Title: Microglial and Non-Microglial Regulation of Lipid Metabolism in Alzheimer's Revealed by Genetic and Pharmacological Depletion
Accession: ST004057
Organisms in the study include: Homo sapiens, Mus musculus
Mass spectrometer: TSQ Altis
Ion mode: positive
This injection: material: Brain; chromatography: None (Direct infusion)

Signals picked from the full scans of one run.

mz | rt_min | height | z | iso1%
599.4 | 0.08 | 4.8e5 | - | -
558.0 | 0.10 | 4.6e5 | - | -
592.2 | 0.11 | 4.3e5 | - | -
542.7 | 0.13 | 4.6e5 | - | -
801.9 | 0.13 | 5.8e5 | - | -
591.8 | 0.13 | 4.4e5 | - | -
649.9 | 0.13 | 4.1e5 | - | -
594.8 | 0.14 | 5.9e5 | - | -
592.6 | 0.14 | 5.0e5 | - | -
662.8 | 0.14 | 4.9e5 | - | -
535.6 | 0.14 | 4.7e5 | - | -
718.6 | 0.14 | 4.3e5 | - | -
925.6 | 0.14 | 4.1e5 | - | -
582.8 | 0.15 | 8.3e5 | - | -
602.8 | 0.15 | 5.3e5 | - | -
535.1 | 0.15 | 5.0e5 | - | -
672.2 | 0.15 | 4.8e5 | - | -
600.7 | 0.15 | 4.6e5 | - | -
659.7 | 0.15 | 4.6e5 | - | -
551.0 | 0.16 | 6.9e5 | - | -
830.7 | 0.16 | 5.6e5 | - | -
615.4 | 0.16 | 5.2e5 | - | -
597.7 | 0.16 | 4.9e5 | - | -
674.9 | 0.16 | 4.8e5 | - | -
513.5 | 0.16 | 4.5e5 | - | -
556.4 | 0.17 | 5.8e5 | - | -
751.0 | 0.17 | 4.7e5 | - | -
975.5 | 0.17 | 4.6e5 | - | -
558.3 | 0.18 | 4.2e5 | - | -
550.4 | 0.18 | 8.3e5 | - | -
642.5 | 0.18 | 7.0e5 | - | -
576.3 | 0.18 | 6.5e5 | - | -
510.4 | 0.18 | 5.9e5 | - | -
715.1 | 0.18 | 4.3e5 | - | -
901.7 | 0.19 | 7.5e5 | - | -
505.0 | 0.19 | 7.5e5 | - | -
706.8 | 0.19 | 6.1e5 | - | -
621.2 | 0.19 | 5.2e5 | - | -
913.4 | 0.19 | 4.7e5 | - | -
536.7 | 0.19 | 4.3e5 | - | -
